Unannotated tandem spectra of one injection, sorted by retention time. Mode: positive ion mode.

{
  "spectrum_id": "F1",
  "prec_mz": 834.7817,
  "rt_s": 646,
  "mz_array": [184.0739,313.2668,535.5101,537.5272,549.4959,551.4949,561.5252,563.5403,575.5043,577.5188,589.5489,603.5146,817.7593,817.7993,834.7819],
  "intensity_array": [7,3,19,71,5,3,87,15,23,4,6,2,13,2,100]
}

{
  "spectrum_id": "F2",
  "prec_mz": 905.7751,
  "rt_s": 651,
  "mz_array": [265.2526,575.5010,576.5059,577.5192,578.5221,603.5336,604.5369,605.5486,606.5512,607.5663,608.5681,631.5662,632.5691,888.8098,902.9440],
  "intensity_array": [3,5,8,6,9,62,88,73,100,17,31,9,19,10,4]
}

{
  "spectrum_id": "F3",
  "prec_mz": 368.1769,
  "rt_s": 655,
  "mz_array": [88.1124,89.1167,90.1187,102.1286,135.1146,146.1025,147.1155,175.1516,189.1753,199.1405,203.1786,214.1654,215.1786,217.2001,243.2094,259.2388,280.1022,281.0988,287.2765,323.3107,351.2474,368.1740],
  "intensity_array": [100,45,7,5,3,5,3,3,2,3,4,2,2,2,3,3,4,2,5,10,6,3]
}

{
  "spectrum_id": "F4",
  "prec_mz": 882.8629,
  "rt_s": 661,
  "mz_array": [524.4739,551.5023,552.5054,553.5084,579.5297,580.5367,581.5403,607.5630,608.5673,609.5712,636.6023,637.6067],
  "intensity_array": [3,3,7,5,30,98,100,13,58,67,2,4]
}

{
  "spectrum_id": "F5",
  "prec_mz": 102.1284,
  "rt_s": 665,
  "mz_array": [57.0725,58.0673,60.0465,60.0831,74.0984,84.0814,102.1276],
  "intensity_array": [1,5,53,26,3,1,100]
}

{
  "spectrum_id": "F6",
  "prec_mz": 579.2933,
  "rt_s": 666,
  "mz_array": [301.1413,579.2896],
  "intensity_array": [100,20]
}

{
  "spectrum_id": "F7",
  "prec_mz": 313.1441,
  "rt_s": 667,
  "mz_array": [91.0558,102.1300,121.0285,149.0241,205.0817,205.0959,245.2253,313.1417],
  "intensity_array": [81,2,7,100,11,6,8,31]
}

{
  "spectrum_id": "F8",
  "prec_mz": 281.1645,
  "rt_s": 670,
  "mz_array": [93.0357,121.0309,122.0308,123.0341,149.0234,150.0259,151.0281,205.0895,206.0875,207.0929,281.1669],
  "intensity_array": [2,3,4,5,54,83,100,5,8,17,21]
}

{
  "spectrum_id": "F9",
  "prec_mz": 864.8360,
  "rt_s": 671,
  "mz_array": [563.5363,565.5541,577.5168,579.5410,591.5665,593.5877,605.5503,619.6017,847.8074,864.8245],
  "intensity_array": [20,77,20,3,100,3,4,2,16,98]
}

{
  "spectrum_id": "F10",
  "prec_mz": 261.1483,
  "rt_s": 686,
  "mz_array": [59.0537,88.1094,98.9761,132.0735,132.1343,140.0014,140.9979,141.0099,141.0385,142.0339,159.0280,160.0480,203.0310,203.0702,219.9573,225.1209,226.1048,226.1431,242.9636,242.9796,243.1243,244.1663],
  "intensity_array": [11,18,100,8,11,47,20,9,25,17,26,11,12,10,14,11,25,47,23,40,11,20]
}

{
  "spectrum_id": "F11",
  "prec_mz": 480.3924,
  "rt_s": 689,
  "mz_array": [88.1124,89.1164,90.1177,167.9929,223.0683,344.9308,390.9810,462.2144,462.2492,478.8705,480.3917],
  "intensity_array": [76,35,2,15,3,4,2,2,15,2,100]
}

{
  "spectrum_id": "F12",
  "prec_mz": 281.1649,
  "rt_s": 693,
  "mz_array": [121.0277,122.0304,123.0342,149.0229,150.0265,151.0270,205.0854,206.0887,207.0907,281.1661],
  "intensity_array": [3,4,6,64,87,100,5,9,17,25]
}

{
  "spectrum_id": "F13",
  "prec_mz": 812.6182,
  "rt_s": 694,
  "mz_array": [184.0726,185.0757,627.5089,795.8089,812.6090],
  "intensity_array": [11,2,1,1,100]
}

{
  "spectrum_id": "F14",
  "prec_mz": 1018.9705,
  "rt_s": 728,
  "mz_array": [577.5178,605.5477,633.5775,661.6066,689.6410,717.6714,719.6840,745.7016,1001.9435,1018.9694],
  "intensity_array": [3,7,4,16,4,8,20,4,1,100]
}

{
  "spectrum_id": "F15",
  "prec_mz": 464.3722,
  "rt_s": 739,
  "mz_array": [74.0977,88.1119,341.0051,341.0228,343.0165,391.2842,429.0884,429.3716,431.0851,447.1141,447.3501,464.3726],
  "intensity_array": [58,3,1,2,5,3,5,2,6,7,4,100]
}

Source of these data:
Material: pooled human plasma standard
Method: QTOF positive mode
Run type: standard
Dataset: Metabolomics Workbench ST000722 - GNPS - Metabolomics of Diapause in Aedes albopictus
